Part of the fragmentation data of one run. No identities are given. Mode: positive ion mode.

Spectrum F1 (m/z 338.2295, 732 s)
          mz    INTENSITY
=========================
     81.0689          657
     96.0939          971
    111.1153          743
    125.0911          914
    125.1335          714
    151.0738          943
    214.8778          714
    233.9005          743
    336.1213          686
    336.2358         1000

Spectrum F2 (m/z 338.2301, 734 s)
          mz    INTENSITY
=========================
     95.0871         1000
    124.9993          533
    135.1176          550
    137.9987          450
    143.9856          567
    169.0147          500
    184.0749          533
    197.0459          734
    221.2475          467
    296.6785          450

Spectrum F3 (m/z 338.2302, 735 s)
          mz    INTENSITY
=========================
     83.0847          719
     95.0865          781
     97.1011          625
     99.0476         1000
    135.1177          844
    157.1147          687
    166.0229          750
    254.9204          719
    290.1394          750
    309.8569          687

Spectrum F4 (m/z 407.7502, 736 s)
          mz    INTENSITY
=========================
    159.0084          143
    163.0179          353
    184.0719          292
    185.0069          134
    189.0048          195
    258.0042          175
    337.1674         1000
    338.1677          222
    339.1695          257
    399.2761          163

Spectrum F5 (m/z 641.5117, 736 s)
          mz    INTENSITY
=========================
     87.0440          156
    173.1222           76
    201.0780           76
    225.0869           78
    287.1952           99
    359.2526          108
    576.5176           64
    593.1459           64
    637.9308           71
    641.5107         1000

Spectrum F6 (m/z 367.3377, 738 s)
          mz    INTENSITY
=========================
    135.1177          189
    161.1345          111
    175.1518          148
    203.1810          221
    271.2465          121
    272.2511          111
    282.3136          286
    285.2550          124
    365.1338          283
    367.3338         1000

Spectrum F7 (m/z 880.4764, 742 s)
          mz    INTENSITY
=========================
    268.0056           80
    289.9926           55
    303.9818           85
    305.9799         1000
    306.9805          172
    502.3275           51
    842.5099           53
    859.5088           75
    877.5521           53
    880.4739          709

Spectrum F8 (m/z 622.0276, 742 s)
          mz    INTENSITY
=========================
    289.9436           31
    291.9374           38
    311.9501           36
    331.9571           40
    475.9963           42
    540.0076           83
    573.3364           30
    619.3641          224
    620.3662          110
    622.0308         1000

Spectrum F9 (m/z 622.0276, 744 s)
          mz    INTENSITY
=========================
     87.0436           47
    247.9317           52
    325.1340           32
    353.9595           32
    477.9867           32
    540.0063           68
    619.2845           40
    619.3652          167
    620.3556           71
    622.0264         1000

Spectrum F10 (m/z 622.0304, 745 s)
          mz    INTENSITY
=========================
    204.9739           49
    247.9265           37
    267.9419           40
    455.9903           41
    540.0122           71
    573.3597           63
    619.3646          234
    619.5192           40
    620.3693           62
    622.0272         1000

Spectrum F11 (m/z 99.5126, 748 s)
          mz    INTENSITY
=========================
     75.9340          719
     78.9991         1000
     96.9948          750
     97.0125          906

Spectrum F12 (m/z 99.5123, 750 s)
          mz    INTENSITY
=========================
     78.9997          220
     88.0030          333
     89.0011          145
     97.0087         1000

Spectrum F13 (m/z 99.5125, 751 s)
          mz    INTENSITY
=========================
     76.9379          175
     89.0044          175
     97.0097         1000
     97.9970          214

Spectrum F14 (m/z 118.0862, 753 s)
          mz    INTENSITY
=========================
     76.9302           56
    118.0859         1000

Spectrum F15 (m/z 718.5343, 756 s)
          mz    INTENSITY
=========================
    157.1223           46
    184.0460          129
    184.0750         1000
    573.4855           58
    574.4875          110
    577.5193          281
    578.5261          203
    579.5212           45
    715.5162           63
    718.5326          122

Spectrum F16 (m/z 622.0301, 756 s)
          mz    INTENSITY
=========================
    243.9426           46
    246.9208           71
    331.9414           42
    374.0214           38
    414.9706           58
    540.0077           45
    579.8691           38
    619.3677          428
    620.3726          113
    622.0255         1000

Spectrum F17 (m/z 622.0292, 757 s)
          mz    INTENSITY
=========================
    331.9552           51
    477.9950           65
    515.3185           56
    540.0054           63
    558.0062           46
    573.3613           60
    619.3683          278
    619.4393           42
    620.3861           61
    622.0293         1000

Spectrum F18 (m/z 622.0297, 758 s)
          mz    INTENSITY
=========================
    245.9326           41
    247.9447           46
    291.9376           42
    411.9730           80
    413.9730           49
    573.3864           63
    593.6072           46
    619.3663          221
    620.3692           83
    622.0310         1000

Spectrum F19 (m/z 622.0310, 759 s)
          mz    INTENSITY
=========================
    140.9757           42
    247.9310           63
    331.9517           52
    393.9693           62
    479.1853           43
    540.0165          141
    617.9175           44
    619.3708          311
    620.3718          113
    622.0323         1000

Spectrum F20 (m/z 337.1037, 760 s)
          mz    INTENSITY
=========================
    139.1095          101
    184.8926          101
    192.1099           94
    210.0817          112
    243.1709          105
    264.8996           87
    321.3321           87
    335.1248           80
    335.2179          175
    337.1056         1000

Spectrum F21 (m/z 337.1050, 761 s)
          mz    INTENSITY
=========================
    137.1364          134
    168.9654           84
    184.0565          143
    293.2686          143
    312.1896           92
    319.3044           97
    320.3253          101
    335.1723          160
    335.2202          130
    337.1060         1000

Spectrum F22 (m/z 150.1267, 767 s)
          mz    INTENSITY
=========================
     91.9048          122
    114.0891           61
    135.0325           77
    135.1022          256
    150.1264         1000

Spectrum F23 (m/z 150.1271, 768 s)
          mz    INTENSITY
=========================
     91.0564          102
    110.0585          112
    118.9666          137
    124.0800           70
    132.1025           91
    133.0766           81
    134.0676           84
    135.0580           74
    135.0999           74
    150.1262         1000

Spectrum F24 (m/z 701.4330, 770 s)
          mz    INTENSITY
=========================
     87.0454           50
    166.0686           51
    184.0756          647
    504.8319           54
    561.4742           66
    698.4460          421
    698.9515          361
    699.3783           67
    699.4629          278
    701.4309         1000

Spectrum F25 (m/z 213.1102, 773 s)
          mz    INTENSITY
=========================
    130.0873          712
    213.1087         1000

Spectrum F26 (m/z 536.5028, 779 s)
          mz    INTENSITY
=========================
    262.2536         1000
    263.2550          152
    264.2628           74
    280.2619          125
    282.2787          128
    283.2849          156
    500.4789           73
    518.4899          578
    519.4965          234
    533.3612           69

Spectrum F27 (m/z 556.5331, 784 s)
          mz    INTENSITY
=========================
    256.2680          103
    264.2683          246
    282.2796          415
    300.2911          205
    318.2978          124
    538.5168          296
    539.5271          204
    553.3480          260
    553.8381          205
    556.5304         1000

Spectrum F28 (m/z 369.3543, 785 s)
          mz    INTENSITY
=========================
    127.1451          137
    135.1214          188
    147.1176          168
    161.1322          363
    175.1477          340
    259.1170          148
    284.8115          148
    313.2867          172
    337.7441          137
    369.3542         1000

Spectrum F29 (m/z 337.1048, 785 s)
          mz    INTENSITY
=========================
     95.0490          103
    125.0930          107
    164.0719          119
    235.1584           87
    256.0395           87
    261.8902          115
    262.2572          174
    290.8890          111
    329.8917          138
    337.1027         1000

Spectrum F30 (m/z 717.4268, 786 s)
          mz    INTENSITY
=========================
    184.0735          243
    193.1603          128
    441.2256           48
    442.2206          104
    497.2809          925
    498.2863          257
    499.2862           66
    578.5135           66
    579.5357           52
    717.4253         1000

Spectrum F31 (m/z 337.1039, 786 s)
          mz    INTENSITY
=========================
     83.0867           87
    114.0936           96
    169.9614           84
    264.1143           84
    297.7150           87
    298.3140           84
    317.3013          112
    318.2016           93
    335.2055          158
    337.1026         1000

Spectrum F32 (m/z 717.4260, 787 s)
          mz    INTENSITY
=========================
    184.0732           98
    193.1596           47
    497.2790         1000
    498.2815          325
    499.2898           69
    576.4993           40
    577.5118           57
    717.4290          543

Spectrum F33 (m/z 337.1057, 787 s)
          mz    INTENSITY
=========================
    149.0612          104
    150.0733          141
    173.1265          133
    181.1295          104
    249.0578          108
    303.3011          261
    319.2122          133
    321.3254          133
    335.1245          165
    337.1042         1000

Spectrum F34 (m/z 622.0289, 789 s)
          mz    INTENSITY
=========================
    267.1673           59
    309.9518           48
    331.9579           61
    475.9910           56
    539.9967           60
    558.0062           66
    619.3658          362
    619.4327           94
    620.3725          139
    622.0296         1000

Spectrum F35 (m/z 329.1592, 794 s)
          mz    INTENSITY
=========================
     91.0558          127
    212.8792          140
    236.8949          189
    237.8976          163
    262.8907          140
    263.8936          313
    264.8925          202
    280.9031          134
    281.8959          189
    329.1591         1000

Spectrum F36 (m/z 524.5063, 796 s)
          mz    INTENSITY
=========================
     89.9358           71
    190.9008           93
    250.2539         1000
    264.2525           85
    268.2649           73
    341.3043           83
    506.4445          108
    506.4935          765
    507.4969          195
    522.6052           83

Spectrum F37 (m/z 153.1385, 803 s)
          mz    INTENSITY
=========================
    110.0677           69
    133.9291           50
    153.1398         1000

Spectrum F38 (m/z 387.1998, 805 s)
          mz    INTENSITY
=========================
    110.9575           56
    117.9571           46
    160.0755           56
    184.8889           59
    339.1687           50
    341.1976           55
    343.1986           50
    369.3544           62
    385.2579          298
    387.1992         1000

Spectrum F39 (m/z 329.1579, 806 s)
          mz    INTENSITY
=========================
     90.9797          127
    139.9685          134
    258.8727          120
    261.9051          106
    263.8903          226
    280.9182          258
    281.8991          293
    284.8157          134
    327.2586          131
    329.1592         1000

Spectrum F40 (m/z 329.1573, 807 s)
          mz    INTENSITY
=========================
    158.9649          196
    199.2456          129
    230.8880          137
    235.8916          129
    258.8869          174
    263.8919          359
    281.9055          204
    283.9014          190
    327.2632          154
    329.1571         1000

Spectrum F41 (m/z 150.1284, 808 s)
          mz    INTENSITY
=========================
     80.9508          129
     82.9376           62
    123.0914           57
    132.1015           57
    134.0971           50
    148.1137          103
    150.1282         1000

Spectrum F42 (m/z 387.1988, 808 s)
          mz    INTENSITY
=========================
    121.0648           65
    140.0629           61
    311.2666           50
    333.8307           61
    341.1895           93
    361.8153           52
    385.1906           48
    385.2562          680
    385.2893          169
    387.1991         1000

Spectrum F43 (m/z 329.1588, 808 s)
          mz    INTENSITY
=========================
    190.9023          103
    222.8636          129
    235.8782          100
    239.8938          106
    253.9089          126
    261.8926          106
    263.8861          450
    281.9051          186
    282.9043           86
    329.1607         1000

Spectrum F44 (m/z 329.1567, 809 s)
          mz    INTENSITY
=========================
    113.1342          137
    210.8156          128
    234.9003          146
    262.8962          128
    263.8818          106
    265.8994          143
    280.9155          115
    281.8968          118
    284.8266          143
    329.1594         1000

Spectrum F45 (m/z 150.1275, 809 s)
          mz    INTENSITY
=========================
     80.9465           55
    109.0783          113
    114.0188           65
    133.9263           62
    135.1045           87
    150.1295         1000

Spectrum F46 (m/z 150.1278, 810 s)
          mz    INTENSITY
=========================
     82.9435           51
    132.0856           85
    135.1077           91
    138.0298           77
    150.1261         1000

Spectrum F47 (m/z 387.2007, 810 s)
          mz    INTENSITY
=========================
     85.1017           70
     93.9812           90
    251.0484           83
    252.9941           75
    279.8493           85
    339.3508          113
    341.1997          118
    385.1305           68
    385.2549          631
    387.2022         1000

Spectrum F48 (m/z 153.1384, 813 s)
          mz    INTENSITY
=========================
    110.9978           70
    125.1077           70
    133.9270           74
    153.1409         1000

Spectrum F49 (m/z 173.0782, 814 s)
          mz    INTENSITY
=========================
    151.9396          110
    169.9530          107
    173.0797         1000

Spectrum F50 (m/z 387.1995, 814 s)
          mz    INTENSITY
=========================
     75.9693           39
     80.9474           50
    107.9667           40
    111.0669           39
    172.1160           44
    327.7328           47
    385.0409           42
    385.1507           56
    385.2578          224
    387.1975         1000

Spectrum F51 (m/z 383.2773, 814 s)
          mz    INTENSITY
=========================
    182.1136           55
    209.0601           61
    336.2879           70
    338.3418          179
    339.3399           61
    340.7711           49
    341.1697           70
    342.7795           52
    381.1830           52
    383.2795         1000

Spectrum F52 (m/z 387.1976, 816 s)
          mz    INTENSITY
=========================
     97.0980           79
    137.0620           65
    138.1288           69
    218.9224           61
    239.2434          161
    283.1520           91
    367.0174           65
    385.2547          209
    385.2943          209
    387.1992         1000

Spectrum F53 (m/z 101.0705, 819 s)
          mz    INTENSITY
=========================
     98.0069           86
    101.0704         1000

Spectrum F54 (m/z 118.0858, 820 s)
          mz    INTENSITY
=========================
     76.9323           70
    118.0855         1000

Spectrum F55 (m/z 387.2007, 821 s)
          mz    INTENSITY
=========================
    283.1590           90
    312.7158          130
    323.1943           99
    337.0318          127
    340.2747           99
    341.1925          147
    384.7095          113
    385.2089          110
    385.2597          704
    387.2006         1000

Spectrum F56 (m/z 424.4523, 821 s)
          mz    INTENSITY
=========================
     90.9759           12
    172.1674           20
    200.2056           14
    222.7649           13
    228.2351           13
    370.1459            9
    396.2333           10
    422.3396           12
    422.3974           15
    424.4529         1000

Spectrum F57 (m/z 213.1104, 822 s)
          mz    INTENSITY
=========================
    130.0861          112
    166.1683           75
    182.0005           41
    213.1098         1000

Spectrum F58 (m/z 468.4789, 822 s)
          mz    INTENSITY
=========================
     80.9466           57
    226.2547           48
    241.2151           71
    244.2639          243
    269.2438           61
    272.2949          221
    465.2857           53
    466.4689           65
    466.5375          698
    468.4783         1000

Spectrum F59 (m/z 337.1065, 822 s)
          mz    INTENSITY
=========================
    108.9805          118
    113.0899           99
    133.9756           91
    175.9949           87
    295.1282           80
    319.2654           80
    335.1478          145
    335.2187          133
    335.2618          103
    337.1070         1000

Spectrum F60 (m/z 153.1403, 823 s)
          mz    INTENSITY
=========================
     83.0596           74
    151.0873           82
    153.1378         1000

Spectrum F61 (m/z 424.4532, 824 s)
          mz    INTENSITY
=========================
    144.1308           21
    172.1718           30
    176.9926           24
    200.2009           54
    256.2559           29
    300.9061           30
    342.1926           20
    382.9856           23
    422.2356           35
    424.4519         1000

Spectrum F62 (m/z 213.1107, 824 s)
          mz    INTENSITY
=========================
     83.0840           67
    130.0663           64
    130.0926          162
    147.0020           61
    149.9374           61
    170.1897           67
    186.0844           61
    213.1112         1000

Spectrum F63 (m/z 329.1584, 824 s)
          mz    INTENSITY
=========================
    134.9984          147
    235.8952          190
    263.8952          208
    279.9059          139
    281.0691          117
    281.9013          498
    283.8943          165
    302.8195          134
    327.3912          121
    329.1541         1000

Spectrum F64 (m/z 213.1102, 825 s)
          mz    INTENSITY
=========================
     96.9204           89
    130.0856          234
    170.1941          222
    175.1047           97
    213.1082         1000

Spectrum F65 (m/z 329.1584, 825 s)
          mz    INTENSITY
=========================
    162.9159          101
    190.9027           76
    193.1019           83
    253.9196           86
    260.8815           78
    263.8912          298
    265.8990           68
    281.9054           88
    283.1513           88
    329.1544         1000

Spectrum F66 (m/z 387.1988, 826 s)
          mz    INTENSITY
=========================
     80.9476           46
     90.9776           42
    158.9695           62
    197.0492           46
    211.0767           49
    216.8098           44
    341.1880           86
    385.2207          108
    385.2565          329
    387.1989         1000

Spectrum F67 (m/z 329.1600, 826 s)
          mz    INTENSITY
=========================
     75.0930           94
     80.9461          100
    190.8994          139
    214.8723           97
    216.0851          133
    241.9162          100
    263.8858          104
    306.9768          113
    327.2791          117
    329.1602         1000

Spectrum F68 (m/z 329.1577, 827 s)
          mz    INTENSITY
=========================
     90.9755          128
    214.8539           65
    222.8640           72
    245.8898          100
    251.0525           68
    263.8871          172
    279.8911           96
    281.9024           70
    283.8918           75
    329.1555         1000

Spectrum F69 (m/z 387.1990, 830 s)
          mz    INTENSITY
=========================
     85.0821           52
    168.0729           52
    171.0355           50
    239.2343           66
    283.1528           82
    299.8264           56
    341.1874          125
    385.1313           61
    385.2580          478
    387.1985         1000

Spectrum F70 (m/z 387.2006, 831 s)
          mz    INTENSITY
=========================
     90.9744           64
    127.1550          100
    142.1199           51
    239.2367          125
    265.1340           76
    265.2494          229
    341.1927           72
    343.9879           55
    385.2613          781
    387.2022         1000

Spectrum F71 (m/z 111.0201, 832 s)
          mz    INTENSITY
=========================
     79.9984          168
     88.0044          714
     92.9400          106
     97.0086          665
     99.0871          161
    100.0155          317
    106.0150         1000
    107.0143          199
    109.0177          820
    111.0217          217

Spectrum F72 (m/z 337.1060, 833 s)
          mz    INTENSITY
=========================
     87.0462           64
    135.0024          125
    189.0070           76
    240.2465           95
    274.8578           68
    335.0368          182
    335.1832          151
    335.2116           76
    335.3056           87
    337.1084         1000

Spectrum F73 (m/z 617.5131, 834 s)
          mz    INTENSITY
=========================
    157.1240          100
    247.9364           68
    262.2556           81
    409.0009           56
    415.9738           53
    602.5764          203
    614.4149           93
    614.4897           72
    615.5768          172
    617.5107         1000

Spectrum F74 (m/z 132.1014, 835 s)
          mz    INTENSITY
=========================
     79.0006          272
     88.0051          779
     89.0031          235
     90.9759          191
    110.0176          198
    111.0214          302
    117.9611          169
    120.0252          772
    121.9674         1000
    123.9626          448

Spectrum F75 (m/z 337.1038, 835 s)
          mz    INTENSITY
=========================
    157.0180          113
    174.9870           94
    177.0060           85
    179.0926          235
    190.9060          122
    204.0269           94
    273.1469           89
    280.1557           80
    335.2221          183
    337.1024         1000

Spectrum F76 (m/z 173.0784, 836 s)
          mz    INTENSITY
=========================
     88.0933           64
    130.1184           68
    131.0481           64
    133.9288           89
    148.9781          121
    151.9416          171
    173.0792         1000

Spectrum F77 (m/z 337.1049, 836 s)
          mz    INTENSITY
=========================
     86.1027          105
     98.9205           84
     99.0460           90
    179.0905           90
    220.9873           99
    267.1528           75
    279.0874           90
    291.2537          129
    321.2526           87
    337.1062         1000

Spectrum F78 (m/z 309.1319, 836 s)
          mz    INTENSITY
=========================
     82.9470          107
    167.1787          107
    203.8972          112
    242.8588          159
    261.1189          122
    291.2661           84
    307.0895          117
    307.1665           89
    307.1921          224
    309.1318         1000

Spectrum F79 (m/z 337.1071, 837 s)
          mz    INTENSITY
=========================
    149.1312          132
    158.9657           91
    169.0239           78
    268.2686          103
    318.9763          120
    322.3022           62
    334.6718           87
    335.1424          132
    335.2168           78
    337.1073         1000

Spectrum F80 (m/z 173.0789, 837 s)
          mz    INTENSITY
=========================
    156.1027          102
    173.0775         1000

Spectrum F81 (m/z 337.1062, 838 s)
          mz    INTENSITY
=========================
    134.9990          125
    179.0881          106
    180.0826          115
    209.1525          139
    252.1079          106
    266.0676          159
    321.2333          144
    335.1648          115
    335.2282          409
    337.1047         1000

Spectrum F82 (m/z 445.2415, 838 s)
          mz    INTENSITY
=========================
    115.9541           65
    167.0248           65
    224.1253           65
    312.8972           56
    341.1943           69
    399.2269          105
    442.2994           45
    443.2534           56
    443.3334          176
    445.2421         1000

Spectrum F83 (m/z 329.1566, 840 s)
          mz    INTENSITY
=========================
     90.9769          106
    104.9719          136
    117.9595          153
    245.8784          136
    263.8924          210
    265.8867          144
    286.8990           95
    327.1611          155
    327.2466           90
    329.1595         1000

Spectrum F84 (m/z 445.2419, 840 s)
          mz    INTENSITY
=========================
    164.9348           47
    185.9801           51
    311.1892           49
    357.1906           41
    358.1941           51
    399.2413          120
    443.0463           39
    443.2998           98
    443.3397           70
    445.2431         1000

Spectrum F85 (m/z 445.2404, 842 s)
          mz    INTENSITY
=========================
    107.9714           38
    115.9550           32
    135.0087           48
    179.0002           35
    208.9552           39
    399.1601           39
    399.2253           61
    443.3031          251
    443.3366          156
    445.2396         1000

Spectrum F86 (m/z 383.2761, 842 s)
          mz    INTENSITY
=========================
    116.9717           69
    132.9888           85
    138.1351           72
    191.0027           77
    191.0308           74
    218.9879           58
    308.0122           63
    310.1450           66
    381.0141           80
    383.2736         1000

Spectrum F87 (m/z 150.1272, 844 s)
          mz    INTENSITY
=========================
    134.0975           51
    150.1277         1000

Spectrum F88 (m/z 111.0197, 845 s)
          mz    INTENSITY
=========================
     88.0047          521
     88.0200          151
     97.0119          359
     98.0088          151
    100.0134          156
    106.0159         1000
    107.0132          141
    109.0191          115

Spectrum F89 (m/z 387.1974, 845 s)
          mz    INTENSITY
=========================
     90.9742           48
    175.0033           39
    180.8763           41
    190.9040           45
    263.9868           54
    341.1927           60
    341.4062           51
    343.1952           42
    385.2652          430
    387.1995         1000

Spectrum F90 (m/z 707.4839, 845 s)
          mz    INTENSITY
=========================
    184.0745           65
    639.4973         1000
    640.5029          400
    640.6333           61
    643.5221          119
    704.4815          211
    704.9684          203
    705.4561          262
    705.5141           70
    705.8024           85

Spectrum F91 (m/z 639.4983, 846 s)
          mz    INTENSITY
=========================
    283.1486           33
    311.2889           53
    341.1915           40
    450.3897           40
    457.2168           35
    619.5176           39
    619.5513           32
    637.4091           52
    637.4447           84
    639.4933         1000

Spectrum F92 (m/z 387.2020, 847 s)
          mz    INTENSITY
=========================
     90.9696           64
    117.9571           52
    123.1142           50
    170.0924           85
    233.2295           50
    325.0538           52
    341.1946          133
    385.2534          276
    385.2924          223
    387.2019         1000

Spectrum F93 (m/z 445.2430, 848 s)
          mz    INTENSITY
=========================
    226.9607           63
    341.1552           49
    342.2019           59
    385.2424           85
    399.1922           65
    399.2354          167
    443.2589           61
    443.2960           71
    443.3351          215
    445.2375         1000

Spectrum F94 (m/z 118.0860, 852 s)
          mz    INTENSITY
=========================
     76.0397           92
    118.0871         1000

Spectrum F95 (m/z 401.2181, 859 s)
          mz    INTENSITY
=========================
    248.0706          197
    264.1093          168
    324.6526          227
    352.6789         1000
    353.6809          301
    381.2111          175
    389.7083          430
    390.2079          201
    399.2366          379
    399.3095          301

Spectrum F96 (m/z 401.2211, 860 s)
          mz    INTENSITY
=========================
    325.6573          241
    352.6772         1000
    353.1839          611
    353.6753          718
    389.7190          671
    390.7125          236
    391.2134          222
    399.2300          347
    399.2615          273
    399.3190          435

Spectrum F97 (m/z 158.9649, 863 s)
          mz    INTENSITY
=========================
     90.9763         1000
    100.1130           48
    102.0934          107

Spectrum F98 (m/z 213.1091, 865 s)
          mz    INTENSITY
=========================
    130.0876          704
    147.0080          152
    213.1111         1000

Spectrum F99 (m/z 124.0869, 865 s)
          mz    INTENSITY
=========================
     83.0633           17
    124.0861         1000

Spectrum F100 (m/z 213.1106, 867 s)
          mz    INTENSITY
=========================
    104.0308           91
    130.0678           57
    130.0884          231
    133.0793           69
    147.0373           60
    155.9920           51
    170.1918          126
    213.1092         1000

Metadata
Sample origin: Mus musculus
Instrument: Bruker impact HD (Q-TOF)
Preparation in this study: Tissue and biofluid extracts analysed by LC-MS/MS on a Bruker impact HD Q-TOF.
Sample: material: maternal small intestine; time: embryonic day 17.5; treatment: saline (vehicle control)
Title: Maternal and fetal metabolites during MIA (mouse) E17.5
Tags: Microbiome, pregnancy, fetomaternal
